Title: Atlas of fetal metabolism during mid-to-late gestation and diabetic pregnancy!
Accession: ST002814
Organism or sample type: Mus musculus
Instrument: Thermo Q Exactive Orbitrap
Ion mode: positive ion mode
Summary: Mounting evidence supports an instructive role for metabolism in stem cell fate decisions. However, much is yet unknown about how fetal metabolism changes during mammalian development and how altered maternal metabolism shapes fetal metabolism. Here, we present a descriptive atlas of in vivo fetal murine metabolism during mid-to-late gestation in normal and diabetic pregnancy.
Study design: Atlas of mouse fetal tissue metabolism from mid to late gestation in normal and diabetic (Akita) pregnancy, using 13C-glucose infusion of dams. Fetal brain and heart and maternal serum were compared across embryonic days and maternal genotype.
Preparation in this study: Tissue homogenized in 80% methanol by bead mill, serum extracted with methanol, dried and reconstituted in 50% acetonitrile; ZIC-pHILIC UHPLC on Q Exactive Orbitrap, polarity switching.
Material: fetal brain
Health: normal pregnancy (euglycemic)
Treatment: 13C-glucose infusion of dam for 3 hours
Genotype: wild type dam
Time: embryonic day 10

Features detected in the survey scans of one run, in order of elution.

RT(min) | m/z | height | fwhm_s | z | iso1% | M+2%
11.03 | 91.054 | 5.4e3 | 31 | - | - | -
11.03 | 462.145 | 5.2e3 | 45 | - | - | -
11.08 | 306.092 | 2.0e5 | 17 | 1 | 12 | -
11.08 | 328.074 | 5.7e4 | 17 | - | - | -
11.08 | 133.057 | 5.1e4 | 31 | - | - | -
11.08 | 522.987 | 1.7e4 | 24 | - | - | -
11.08 | 195.059 | 1.6e4 | 28 | - | - | -
11.08 | 438.182 | 1.6e4 | 14 | - | - | -
11.08 | 133.119 | 1.5e4 | 24 | - | - | -
11.08 | 263.087 | 1.5e4 | 14 | - | - | -
11.08 | 116.104 | 1.4e4 | 28 | - | - | -
11.08 | 133.117 | 1.4e4 | 28 | - | - | -
11.08 | 527.941 | 1.2e4 | 17 | - | - | -
11.08 | 253.043 | 1.1e4 | 20 | - | - | -
11.08 | 603.935 | 1.0e4 | 28 | - | - | -
11.08 | 275.025 | 6.9e3 | 14 | - | - | -
11.08 | 371.228 | 6.9e3 | 20 | - | - | -
11.14 | 188.176 | 2.7e4 | 62 | - | - | -
11.14 | 116.084 | 1.3e4 | 31 | - | - | -
11.14 | 204.007 | 1.1e4 | 66 | - | - | -
11.14 | 118.091 | 6.4e3 | 83 | - | - | -
11.14 | 167.147 | 6.4e3 | 63 | - | - | -
11.14 | 81.045 | 6.4e3 | 83 | - | - | -
11.14 | 178.986 | 6.4e3 | 93 | - | - | -
11.14 | 115.123 | 4.9e3 | 56 | - | - | -
11.20 | 328.057 | 9.5e4 | 17 | 1 | 10 | -
11.20 | 212.179 | 5.1e4 | 38 | - | - | -
11.20 | 424.101 | 2.4e4 | 14 | - | - | -
11.20 | 243.157 | 1.8e4 | 24 | - | - | -
11.20 | 350.039 | 1.1e4 | 17 | - | - | -
11.20 | 372.034 | 1.1e4 | 21 | - | - | -
11.20 | 157.170 | 1.1e4 | 59 | - | - | -
11.26 | 133.080 | 3.2e4 | 24 | - | - | -
11.26 | 466.112 | 1.8e4 | 17 | - | - | -
11.26 | 190.132 | 9.2e3 | 17 | - | - | -
11.26 | 156.991 | 7.0e3 | 63 | - | - | -
11.26 | 140.021 | 6.5e3 | 52 | - | - | -
11.26 | 171.993 | 5.1e3 | 25 | - | - | -
11.32 | 133.113 | 2.3e4 | 45 | - | - | -
11.32 | 161.182 | 1.6e4 | 25 | - | - | -
11.32 | 262.907 | 1.5e4 | 62 | - | - | -
11.32 | 354.035 | 9.9e3 | 63 | - | - | -
11.32 | 322.965 | 8.7e3 | 65 | - | - | -
11.32 | 143.048 | 7.3e3 | 90 | - | - | -
11.32 | 218.150 | 6.5e3 | 21 | - | - | -
11.32 | 199.015 | 6.4e3 | 39 | - | - | -
11.32 | 205.118 | 5.9e3 | 28 | - | - | -
11.32 | 164.008 | 5.3e3 | 42 | - | - | -
11.32 | 245.149 | 5.2e3 | 32 | - | - | -
11.37 | 372.215 | 3.5e4 | 21 | - | - | -
11.37 | 183.110 | 2.6e4 | 21 | - | - | -
11.37 | 220.925 | 2.5e4 | 69 | - | - | -
11.37 | 162.126 | 1.1e4 | 21 | - | - | -
11.37 | 281.087 | 1.1e4 | 17 | - | - | -
11.37 | 300.891 | 9.1e3 | 62 | - | - | -
11.37 | 280.983 | 9.1e3 | 65 | - | - | -
11.37 | 188.139 | 8.9e3 | 17 | - | - | -
11.37 | 297.916 | 8.8e3 | 65 | - | - | -
11.37 | 180.062 | 8.3e3 | 45 | - | - | -
11.37 | 316.961 | 7.2e3 | 69 | - | - | -
11.37 | 116.107 | 6.6e3 | 38 | - | - | -
11.43 | 203.006 | 7.6e4 | 76 | - | - | -
11.43 | 201.973 | 2.7e4 | 69 | - | - | -
11.43 | 341.003 | 2.0e4 | 25 | - | - | -
11.43 | 358.029 | 1.8e4 | 21 | - | - | -
11.43 | 275.091 | 1.8e4 | 66 | - | - | -
11.43 | 161.106 | 1.1e4 | 21 | - | - | -
11.43 | 362.984 | 1.1e4 | 45 | - | - | -
11.43 | 239.932 | 1.1e4 | 59 | - | - | -
11.43 | 212.069 | 8.9e3 | 18 | - | - | -
11.43 | 303.920 | 8.1e3 | 45 | - | - | -
11.43 | 96.958 | 6.6e3 | 39 | - | - | -
11.49 | 244.033 | 1.6e4 | 76 | - | - | -
11.49 | 205.004 | 1.1e4 | 73 | - | - | -
11.49 | 230.990 | 4.8e3 | 14 | - | - | -
11.55 | 598.067 | 7.9e4 | 21 | 1 | 35 | 28
11.55 | 164.930 | 3.4e4 | 63 | - | - | -
11.55 | 603.024 | 2.6e4 | 18 | - | - | -
11.55 | 604.087 | 1.9e4 | 18 | - | - | -
11.55 | 405.009 | 1.9e4 | 18 | - | - | -
11.55 | 601.077 | 1.5e4 | 14 | 1 | 56 | -
11.55 | 163.033 | 1.5e4 | 59 | - | - | -
11.55 | 603.083 | 7.2e3 | 14 | - | - | -
11.55 | 171.172 | 6.3e3 | 35 | - | - | -
11.55 | 128.082 | 6.1e3 | 35 | - | - | -
11.55 | 201.123 | 4.5e3 | 14 | - | - | -
11.61 | 142.948 | 1.1e5 | 73 | - | - | -
11.61 | 217.950 | 2.6e4 | 73 | - | - | -
11.61 | 242.999 | 2.2e4 | 59 | - | - | -
11.61 | 222.920 | 1.1e4 | 42 | - | - | -
11.61 | 545.979 | 9.4e3 | 18 | - | - | -
11.61 | 297.961 | 9.0e3 | 69 | - | - | -
11.61 | 219.983 | 8.7e3 | 52 | - | - | -
11.61 | 142.052 | 7.1e3 | 21 | - | - | -
11.61 | 198.007 | 6.9e3 | 66 | - | - | -
11.61 | 104.082 | 6.8e3 | 39 | - | - | -
11.61 | 118.100 | 6.8e3 | 42 | - | - | -
11.61 | 190.144 | 5.5e3 | 21 | - | - | -
11.61 | 299.949 | 4.9e3 | 18 | - | - | -
11.61 | 230.175 | 4.6e3 | 25 | - | - | -
